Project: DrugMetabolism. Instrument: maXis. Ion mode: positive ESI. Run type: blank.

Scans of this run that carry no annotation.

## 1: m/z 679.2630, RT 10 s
m/z 173.042 0.04, 337.106 0.55, 338.108 0.12, 365.134 1.00, 366.142 0.25, 438.956 0.03, 509.989 0.03, 544.173 0.04, 552.770 0.03, 561.419 0.03

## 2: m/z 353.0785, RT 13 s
m/z 189.006 0.08, 197.040 0.07, 209.052 0.07, 234.965 0.10, 242.060 0.08, 257.061 0.08, 264.077 0.28, 272.066 1.00, 281.068 0.09, 309.005 0.07

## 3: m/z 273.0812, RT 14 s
m/z 85.023 0.38, 127.036 0.46, 145.049 0.40, 183.047 1.00, 191.041 0.44, 192.054 0.87, 203.039 0.72, 245.052 0.33, 263.059 0.84, 264.069 0.34

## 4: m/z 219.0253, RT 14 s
m/z 119.015 0.09, 147.009 0.05, 155.016 0.06, 162.002 0.04, 176.037 0.06, 190.050 0.04, 191.039 0.10, 200.044 0.16, 201.059 0.05, 219.027 1.00

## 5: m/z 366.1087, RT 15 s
m/z 185.040 0.42, 200.041 0.04, 203.051 1.00, 204.054 0.04, 366.108 0.73

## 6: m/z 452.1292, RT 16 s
m/z 145.048 0.11, 191.039 0.10, 192.052 0.16, 200.042 0.16, 272.066 0.48, 273.079 0.42, 274.083 0.28, 281.069 0.48, 282.080 0.10, 362.096 1.00

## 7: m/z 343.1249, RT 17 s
m/z 85.024 0.16, 91.035 0.13, 105.029 0.37, 145.047 0.51, 149.059 0.10, 163.071 1.00, 164.076 0.12, 279.040 0.12, 281.071 0.20, 325.266 0.11

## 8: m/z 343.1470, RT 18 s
m/z 85.021 0.16, 105.029 0.28, 127.035 0.14, 159.062 0.10, 163.017 0.11, 163.073 1.00, 174.956 0.11, 256.951 0.10, 323.116 0.10, 326.080 0.11

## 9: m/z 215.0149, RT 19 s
m/z 128.949 0.17, 144.061 0.09, 146.992 0.08, 152.020 0.07, 152.069 0.08, 165.033 0.08, 181.058 0.17, 192.009 0.08, 196.061 0.08, 215.014 1.00

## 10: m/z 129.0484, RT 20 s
m/z 83.045 0.05, 84.039 0.17, 86.012 0.07, 112.083 0.06, 113.965 0.05, 114.003 0.05, 129.050 1.00

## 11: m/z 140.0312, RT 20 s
m/z 79.016 0.04, 97.059 0.04, 111.002 0.05, 112.033 0.12, 119.949 0.04, 122.019 0.11, 122.053 0.09, 123.004 0.06, 137.022 0.07, 140.031 1.00

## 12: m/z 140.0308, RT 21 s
m/z 91.019 0.08, 95.079 0.06, 111.002 0.14, 113.020 0.06, 113.091 0.07, 122.022 0.10, 127.014 0.08, 129.995 0.08, 138.032 0.06, 140.032 1.00

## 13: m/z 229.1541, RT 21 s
m/z 89.050 0.02, 105.038 0.02, 113.959 0.04, 125.096 0.02, 142.082 0.07, 149.054 0.11, 166.047 0.03, 173.961 0.02, 178.036 0.02, 229.154 1.00

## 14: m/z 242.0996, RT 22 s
m/z 126.061 0.32, 155.027 0.32, 167.035 0.22, 180.084 0.29, 194.087 0.25, 196.095 0.45, 203.021 0.26, 206.085 0.27, 209.041 0.23, 242.103 1.00

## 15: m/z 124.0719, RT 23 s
m/z 75.006 0.08, 83.045 0.04, 101.029 0.04, 124.073 1.00

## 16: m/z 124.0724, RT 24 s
m/z 80.043 0.05, 95.045 0.05, 97.024 0.04, 102.966 0.04, 124.071 1.00

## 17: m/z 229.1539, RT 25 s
m/z 133.996 0.04, 142.082 0.03, 149.059 0.14, 176.069 0.03, 184.038 0.05, 184.064 0.05, 186.958 0.04, 199.027 0.04, 212.096 0.04, 229.154 1.00

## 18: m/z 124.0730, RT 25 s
m/z 80.038 0.03, 96.031 0.06, 97.025 0.06, 97.086 0.08, 106.026 0.07, 109.010 0.07, 124.071 1.00

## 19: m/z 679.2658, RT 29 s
m/z 213.112 0.05, 315.109 0.05, 337.103 0.42, 337.169 0.05, 338.107 0.10, 362.941 0.04, 365.136 1.00, 366.142 0.31, 367.141 0.06, 508.745 0.06

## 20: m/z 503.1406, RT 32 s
m/z 149.061 0.13, 242.995 0.14, 246.891 0.11, 284.946 0.10, 337.119 0.10, 341.085 0.46, 355.065 0.10, 383.038 0.10, 457.395 0.11, 503.137 1.00

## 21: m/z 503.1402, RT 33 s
m/z 173.045 0.09, 215.011 0.08, 301.085 0.08, 340.074 0.13, 345.088 0.08, 356.981 0.09, 383.125 0.08, 407.086 0.08, 421.899 0.09, 503.136 1.00

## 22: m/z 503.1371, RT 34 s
m/z 145.040 0.08, 226.053 0.09, 332.933 0.09, 340.075 0.09, 341.083 0.20, 342.087 0.09, 389.087 0.09, 396.986 0.08, 399.098 0.09, 503.137 1.00

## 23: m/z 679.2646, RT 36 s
m/z 337.102 0.66, 338.085 0.07, 338.111 0.21, 365.137 1.00, 366.138 0.34, 434.972 0.04, 444.482 0.05, 517.772 0.04, 549.514 0.04, 552.745 0.04

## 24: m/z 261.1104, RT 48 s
m/z 98.981 0.08, 132.032 0.06, 142.046 0.09, 215.055 0.06, 215.083 0.08, 227.164 0.08, 229.032 0.06, 232.087 0.07, 239.088 0.08, 261.108 1.00

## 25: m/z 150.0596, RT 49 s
m/z 81.027 0.24, 95.046 0.20, 105.029 0.42, 106.032 0.55, 110.004 0.25, 150.062 1.00

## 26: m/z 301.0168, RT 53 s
m/z 113.062 0.10, 137.089 0.07, 163.987 0.07, 167.002 0.07, 167.053 0.07, 167.063 0.07, 186.091 0.15, 221.058 1.00, 222.059 0.15, 223.056 0.27

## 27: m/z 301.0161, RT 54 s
m/z 157.084 0.06, 185.079 0.10, 186.087 0.13, 187.084 0.06, 191.067 0.04, 204.032 0.05, 221.058 1.00, 222.062 0.17, 223.053 0.12, 301.014 0.19

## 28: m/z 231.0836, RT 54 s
m/z 105.031 0.73, 134.946 0.38, 136.060 0.36, 160.887 0.55, 188.116 0.35, 197.999 0.56, 206.911 0.36, 212.912 0.45, 215.084 0.40, 231.085 1.00

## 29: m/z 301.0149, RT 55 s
m/z 151.039 0.07, 185.080 0.08, 186.087 0.21, 187.091 0.05, 201.079 0.04, 204.030 0.05, 221.058 1.00, 222.062 0.20, 223.055 0.20, 283.025 0.03

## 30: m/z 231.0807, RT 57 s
m/z 105.030 0.62, 124.036 0.44, 187.131 0.54, 188.114 0.72, 192.103 0.39, 195.058 0.41, 212.955 0.46, 213.110 0.49, 221.055 0.97, 231.082 1.00

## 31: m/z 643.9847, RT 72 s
m/z 149.057 1.00, 181.068 0.38, 198.894 0.46, 279.082 0.54, 315.127 0.49, 332.134 0.59, 467.887 0.49, 480.986 0.49, 572.915 0.43, 590.784 0.49

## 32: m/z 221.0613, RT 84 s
m/z 105.029 0.58, 134.969 0.53, 163.026 0.77, 182.122 0.60, 183.018 0.70, 186.090 1.00, 187.091 0.49, 195.051 0.70, 195.146 0.51, 204.058 0.58

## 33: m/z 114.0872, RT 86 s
m/z 90.941 0.10, 114.087 1.00

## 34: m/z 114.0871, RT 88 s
m/z 100.940 0.10, 114.088 1.00

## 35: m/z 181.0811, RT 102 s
m/z 100.937 0.09, 141.954 0.18, 145.008 0.08, 155.977 0.05, 158.970 0.05, 159.966 0.17, 168.045 0.07, 169.059 0.07, 171.012 0.09, 181.081 1.00

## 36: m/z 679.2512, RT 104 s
m/z 243.101 0.04, 278.089 0.05, 337.104 0.46, 337.144 0.08, 365.084 0.05, 365.138 1.00, 366.140 0.26, 367.139 0.09, 369.091 0.08, 585.027 0.05

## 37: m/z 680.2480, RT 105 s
m/z 292.917 0.04, 321.043 0.04, 337.107 0.66, 338.105 0.11, 365.135 1.00, 366.137 0.18, 391.107 0.04, 439.960 0.04, 488.024 0.04, 609.898 0.04

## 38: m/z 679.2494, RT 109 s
m/z 249.142 0.05, 317.024 0.05, 337.107 0.56, 338.111 0.14, 365.136 1.00, 366.142 0.22, 367.147 0.07, 475.969 0.05, 604.842 0.04, 622.031 0.07

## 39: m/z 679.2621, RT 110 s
m/z 181.082 0.06, 219.020 0.05, 337.051 0.05, 337.104 0.61, 338.107 0.31, 365.136 1.00, 366.141 0.43, 367.151 0.09, 476.135 0.07, 499.940 0.05

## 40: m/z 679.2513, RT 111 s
m/z 337.107 0.49, 338.106 0.10, 365.138 1.00, 366.138 0.24, 367.126 0.03, 368.017 0.03, 428.827 0.02, 469.048 0.02, 585.565 0.02, 626.930 0.02

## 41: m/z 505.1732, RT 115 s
m/z 181.122 0.07, 265.049 0.07, 328.064 0.07, 337.108 0.36, 411.029 0.07, 412.015 0.08, 459.099 0.09, 490.271 0.07, 503.131 0.09, 505.173 1.00

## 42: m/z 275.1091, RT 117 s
m/z 126.964 0.07, 154.092 0.07, 185.118 0.09, 217.111 0.08, 237.023 0.07, 257.048 0.08, 257.195 0.09, 259.113 0.15, 262.027 0.12, 275.107 1.00

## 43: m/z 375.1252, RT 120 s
m/z 96.920 0.09, 139.070 0.09, 149.056 0.20, 165.055 0.10, 236.071 0.09, 259.105 0.09, 296.104 0.11, 314.066 0.11, 356.104 0.09, 375.129 1.00

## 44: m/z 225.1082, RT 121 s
m/z 106.034 0.06, 134.995 0.08, 169.090 0.09, 173.912 0.05, 180.950 0.07, 195.015 0.06, 207.083 0.06, 209.123 0.08, 209.154 0.06, 225.110 1.00

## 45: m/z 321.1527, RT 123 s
m/z 136.037 0.07, 151.066 0.08, 169.047 0.07, 197.015 0.07, 215.025 0.06, 246.975 0.10, 252.110 0.05, 286.156 0.05, 303.139 0.66, 321.151 1.00

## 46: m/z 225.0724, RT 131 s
m/z 83.057 0.09, 94.011 0.08, 125.088 0.10, 144.039 0.08, 154.119 0.09, 166.015 0.09, 184.964 0.09, 209.151 0.15, 223.104 0.07, 225.070 1.00

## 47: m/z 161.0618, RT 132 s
m/z 111.036 0.06, 121.022 0.08, 125.058 0.08, 138.048 0.09, 139.049 0.23, 147.046 0.09, 148.035 0.09, 148.055 0.15, 154.938 0.06, 161.062 1.00

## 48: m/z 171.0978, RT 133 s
m/z 99.031 0.09, 101.019 0.12, 110.022 0.08, 111.076 0.08, 113.960 0.09, 131.024 0.14, 142.060 0.15, 152.065 0.11, 153.087 0.14, 171.096 1.00

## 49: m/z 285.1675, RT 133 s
m/z 181.084 0.09, 190.052 0.08, 195.051 0.13, 212.121 0.09, 219.051 0.10, 253.088 0.14, 263.804 0.11, 267.152 0.10, 283.151 0.21, 285.169 1.00

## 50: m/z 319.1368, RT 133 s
m/z 107.083 0.08, 149.059 0.08, 151.058 0.13, 233.150 0.08, 245.999 0.09, 261.126 0.08, 274.144 0.08, 317.118 0.22, 317.212 0.15, 319.140 1.00

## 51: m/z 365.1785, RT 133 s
m/z 127.068 0.03, 137.056 0.02, 170.042 0.02, 181.084 0.02, 182.047 0.02, 185.076 0.02, 345.118 0.02, 347.167 0.32, 348.172 0.04, 365.178 1.00

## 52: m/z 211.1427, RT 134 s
m/z 105.029 0.25, 140.047 0.13, 144.012 0.10, 149.057 0.56, 163.038 0.13, 165.130 0.14, 175.112 0.11, 193.119 0.26, 193.133 0.25, 211.139 1.00

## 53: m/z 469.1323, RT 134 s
m/z 110.059 0.04, 123.050 0.06, 183.065 0.06, 197.081 0.04, 241.145 0.08, 337.103 0.06, 403.100 0.04, 407.126 0.08, 466.221 0.08, 469.131 1.00

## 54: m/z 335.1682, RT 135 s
m/z 137.058 0.15, 149.057 0.28, 150.059 0.26, 167.073 0.20, 171.077 0.11, 199.060 0.10, 263.925 0.10, 303.139 0.92, 303.181 0.11, 335.167 1.00

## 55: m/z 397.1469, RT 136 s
m/z 149.059 0.04, 225.152 0.04, 234.087 0.05, 257.050 0.04, 301.109 0.05, 323.054 0.04, 337.098 0.04, 340.068 0.05, 395.197 0.07, 397.147 1.00

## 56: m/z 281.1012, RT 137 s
m/z 184.071 0.31, 185.078 1.00, 211.054 0.39, 223.055 0.64, 232.059 0.63, 259.064 0.71, 263.092 0.71, 268.072 0.86, 277.075 0.67, 281.099 0.66

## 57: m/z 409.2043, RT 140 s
m/z 205.000 0.03, 209.076 0.06, 265.058 0.03, 301.115 0.03, 318.112 0.02, 391.195 0.12, 392.187 0.04, 393.204 0.02, 407.190 0.18, 409.205 1.00

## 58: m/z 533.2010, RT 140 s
m/z 167.068 0.88, 217.084 0.31, 227.083 0.16, 231.105 0.23, 251.126 0.17, 337.100 0.42, 383.154 0.33, 385.164 1.00, 386.189 0.16, 387.167 0.15

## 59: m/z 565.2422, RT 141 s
m/z 248.049 0.09, 251.125 1.00, 252.128 0.28, 253.106 0.15, 281.139 0.11, 303.093 0.09, 337.110 0.41, 338.112 0.14, 365.026 0.07, 365.130 0.09

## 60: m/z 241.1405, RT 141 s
m/z 81.063 0.07, 99.045 0.09, 105.030 0.06, 147.078 0.06, 177.144 0.06, 222.079 0.08, 223.095 0.06, 223.135 0.10, 226.192 0.07, 241.138 1.00

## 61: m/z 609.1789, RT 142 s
m/z 297.157 0.04, 337.106 0.14, 338.112 0.04, 355.182 0.04, 365.136 0.06, 409.178 0.03, 606.223 0.21, 607.156 0.04, 607.209 0.04, 609.179 1.00

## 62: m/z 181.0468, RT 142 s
m/z 95.040 0.08, 95.967 0.07, 98.027 0.09, 112.964 0.07, 139.059 0.09, 159.964 0.21, 166.053 0.13, 167.042 0.07, 171.027 0.07, 181.046 1.00

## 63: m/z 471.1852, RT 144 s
m/z 209.083 0.12, 243.082 0.12, 265.142 0.10, 281.138 0.10, 283.114 0.57, 283.151 0.95, 284.153 0.19, 469.208 0.08, 469.252 0.08, 471.184 1.00

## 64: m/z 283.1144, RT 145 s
m/z 99.039 0.05, 105.028 0.05, 259.025 0.08, 259.077 0.05, 265.104 0.05, 265.139 0.19, 266.143 0.07, 268.081 0.11, 281.137 0.16, 283.118 1.00

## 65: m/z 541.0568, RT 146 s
m/z 156.009 0.19, 157.014 0.03, 181.047 0.07, 268.160 0.02, 271.031 1.00, 272.034 0.11, 273.027 0.09, 283.149 0.09, 337.105 0.03, 343.097 0.03

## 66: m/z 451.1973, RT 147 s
m/z 223.106 0.34, 225.105 0.34, 249.053 0.40, 299.177 0.39, 327.084 0.49, 329.139 1.00, 347.151 0.93, 417.162 0.40, 421.189 0.42, 422.170 0.34

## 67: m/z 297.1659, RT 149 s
m/z 167.075 0.09, 177.086 0.06, 233.151 0.06, 279.084 0.09, 279.127 0.07, 281.080 0.08, 295.089 0.06, 295.148 0.07, 295.185 0.07, 297.168 1.00

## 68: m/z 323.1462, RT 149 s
m/z 101.055 0.07, 157.008 0.06, 181.051 0.07, 182.070 0.06, 203.071 0.06, 235.099 0.06, 257.068 0.06, 278.107 0.06, 305.142 0.10, 323.145 1.00

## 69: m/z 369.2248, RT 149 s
m/z 167.066 0.09, 203.074 0.07, 211.047 0.07, 219.104 0.08, 351.176 0.10, 351.221 0.13, 355.187 0.08, 367.172 0.24, 367.209 0.33, 369.224 1.00

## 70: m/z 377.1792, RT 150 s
m/z 104.112 0.04, 135.001 0.04, 149.058 0.18, 157.067 0.04, 197.079 0.04, 218.095 0.05, 283.141 0.05, 348.875 0.05, 374.689 0.04, 377.178 1.00

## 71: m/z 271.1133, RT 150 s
m/z 156.009 0.19, 169.083 0.05, 178.033 0.05, 181.041 0.05, 187.103 0.05, 193.084 0.05, 211.070 0.05, 220.202 0.05, 244.091 0.05, 271.114 1.00

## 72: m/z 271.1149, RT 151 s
m/z 135.079 0.10, 157.015 0.06, 160.025 0.08, 161.036 0.07, 181.050 0.07, 193.122 0.07, 196.091 0.07, 230.037 0.07, 235.135 0.06, 271.114 1.00

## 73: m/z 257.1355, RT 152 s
m/z 119.081 0.06, 177.097 0.05, 179.064 0.09, 183.075 0.08, 214.076 0.06, 225.069 0.06, 231.052 0.06, 237.072 0.08, 239.124 0.12, 257.135 1.00

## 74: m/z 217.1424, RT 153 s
m/z 82.977 0.12, 125.093 0.40, 137.051 0.09, 151.077 0.11, 156.072 0.09, 189.093 0.10, 197.006 0.12, 201.101 0.09, 204.063 0.08, 217.144 1.00

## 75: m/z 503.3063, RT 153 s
m/z 89.054 0.55, 131.067 0.10, 133.081 1.00, 177.111 0.59, 178.116 0.10, 219.098 0.10, 221.141 0.25, 267.155 0.15, 415.243 0.10, 503.310 0.55

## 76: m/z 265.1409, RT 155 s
m/z 99.038 0.08, 178.070 0.06, 185.053 0.07, 194.060 0.08, 207.101 0.21, 221.152 0.09, 249.080 0.09, 249.113 0.19, 249.149 0.07, 265.139 1.00

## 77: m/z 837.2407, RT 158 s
m/z 156.009 0.13, 181.050 0.01, 249.112 0.09, 267.123 0.05, 285.020 1.00, 286.024 0.12, 287.018 0.35, 288.019 0.05, 289.020 0.01, 575.212 0.02

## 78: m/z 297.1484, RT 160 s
m/z 107.043 0.25, 131.044 0.33, 133.062 0.52, 181.048 1.00, 199.076 0.32, 211.075 0.38, 245.064 0.20, 250.078 0.21, 279.137 0.88, 295.156 0.22

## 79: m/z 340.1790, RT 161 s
m/z 127.040 0.03, 149.069 0.03, 163.069 0.06, 181.045 0.07, 225.107 0.06, 267.088 0.04, 297.098 0.06, 338.110 0.31, 338.199 0.04, 340.178 1.00

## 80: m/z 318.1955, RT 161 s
m/z 89.055 0.24, 133.082 0.18, 150.060 0.26, 167.066 0.18, 177.111 0.14, 231.076 0.25, 240.083 1.00, 267.088 0.34, 288.091 0.38, 297.100 0.80

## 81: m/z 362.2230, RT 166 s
m/z 80.050 0.41, 89.054 0.88, 102.062 0.20, 121.096 0.17, 124.078 0.42, 133.081 1.00, 155.090 0.24, 163.073 0.21, 177.109 0.32, 221.139 0.22

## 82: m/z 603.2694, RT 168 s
m/z 209.045 0.02, 227.058 0.05, 245.068 0.10, 263.079 0.12, 264.086 0.02, 415.165 1.00, 416.167 0.19, 417.172 0.05, 419.165 0.01, 433.173 0.04

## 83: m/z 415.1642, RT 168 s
m/z 89.055 0.40, 133.082 0.20, 144.078 0.07, 177.109 0.07, 188.103 0.07, 227.059 0.29, 245.070 0.55, 246.073 0.06, 263.081 0.89, 415.165 1.00

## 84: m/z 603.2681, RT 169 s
m/z 227.059 0.08, 245.068 0.05, 263.078 0.11, 291.118 0.09, 337.105 0.04, 365.141 0.03, 415.164 1.00, 416.167 0.21, 417.165 0.06, 433.172 0.04

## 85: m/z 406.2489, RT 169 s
m/z 89.054 0.47, 124.079 0.27, 133.082 1.00, 146.093 0.11, 155.096 0.32, 163.108 0.09, 177.110 0.37, 199.127 0.32, 209.123 0.09, 258.047 0.09

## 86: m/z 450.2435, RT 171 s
m/z 177.107 0.03, 181.046 0.04, 185.072 0.03, 265.134 0.03, 293.154 0.03, 439.252 0.05, 447.233 0.03, 447.737 0.12, 448.270 0.03, 450.243 1.00

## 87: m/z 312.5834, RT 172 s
m/z 99.075 0.11, 149.057 1.00, 181.048 0.32, 211.077 0.13, 213.090 0.15, 223.070 0.14, 237.090 0.14, 261.129 0.13, 279.138 0.40, 297.146 0.30

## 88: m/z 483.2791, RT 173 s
m/z 89.055 0.89, 133.083 1.00, 144.073 0.54, 166.089 0.61, 177.109 0.68, 188.102 0.93, 210.114 0.54, 221.138 0.37, 254.139 0.25, 481.245 0.55

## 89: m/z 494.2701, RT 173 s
m/z 89.055 0.05, 151.036 0.29, 152.043 0.05, 169.044 0.08, 185.080 0.08, 295.079 0.08, 313.089 0.06, 483.280 0.08, 491.263 0.07, 494.270 1.00

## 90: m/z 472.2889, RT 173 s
m/z 89.056 0.72, 102.064 0.23, 133.081 1.00, 168.104 0.20, 177.110 0.74, 199.122 0.30, 221.137 0.20, 261.112 0.19, 279.130 0.22, 469.277 0.53

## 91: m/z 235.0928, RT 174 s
m/z 120.990 0.06, 137.056 0.06, 163.075 0.07, 176.070 0.08, 190.043 0.06, 192.068 0.07, 212.105 0.07, 216.034 0.06, 219.099 0.08, 235.092 1.00

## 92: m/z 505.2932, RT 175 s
m/z 89.056 0.56, 133.083 1.00, 144.075 0.34, 166.089 0.66, 177.112 0.41, 188.101 0.52, 210.115 0.31, 221.135 0.35, 232.129 0.43, 233.077 0.25

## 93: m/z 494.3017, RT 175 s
m/z 80.051 0.27, 89.053 0.64, 124.076 0.24, 133.082 1.00, 155.098 0.30, 177.112 0.33, 185.079 0.23, 283.152 0.36, 301.100 0.43, 319.113 0.22

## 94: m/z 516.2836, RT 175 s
m/z 144.073 0.06, 211.169 0.10, 233.079 0.06, 305.137 0.07, 307.148 0.09, 309.173 0.05, 505.789 0.04, 513.270 0.13, 513.773 0.07, 516.283 1.00

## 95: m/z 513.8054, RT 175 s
m/z 133.083 0.65, 177.110 0.35, 233.075 1.00, 267.119 0.58, 267.154 0.31, 283.022 0.33, 305.133 0.60, 307.153 0.53, 511.283 0.33, 512.251 0.37

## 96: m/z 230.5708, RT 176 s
m/z 105.029 1.00, 149.058 0.19, 150.060 0.17, 160.986 0.18, 163.026 0.10, 179.000 0.17, 181.036 0.12, 197.010 0.28, 215.022 0.21, 225.062 0.12

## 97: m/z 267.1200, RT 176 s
m/z 99.044 0.06, 105.022 0.07, 145.101 0.07, 165.117 0.07, 189.154 0.06, 210.072 0.07, 231.078 0.08, 239.997 0.09, 245.092 0.07, 267.120 1.00

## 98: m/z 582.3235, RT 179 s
m/z 144.075 0.05, 267.155 0.05, 337.104 0.09, 367.205 0.05, 579.294 0.07, 579.318 0.06, 579.815 0.06, 579.845 0.08, 580.356 0.07, 582.322 1.00

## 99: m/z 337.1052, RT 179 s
m/z 135.075 0.01, 202.072 0.01, 235.110 0.01, 268.049 0.01, 282.194 0.01, 330.093 0.01, 335.089 0.01, 335.118 0.02, 335.183 0.36, 337.105 1.00

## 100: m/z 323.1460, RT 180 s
m/z 126.057 0.03, 191.086 0.03, 229.156 0.03, 249.124 0.05, 271.171 0.03, 305.199 0.04, 308.151 0.03, 321.131 0.03, 321.167 0.13, 323.146 1.00
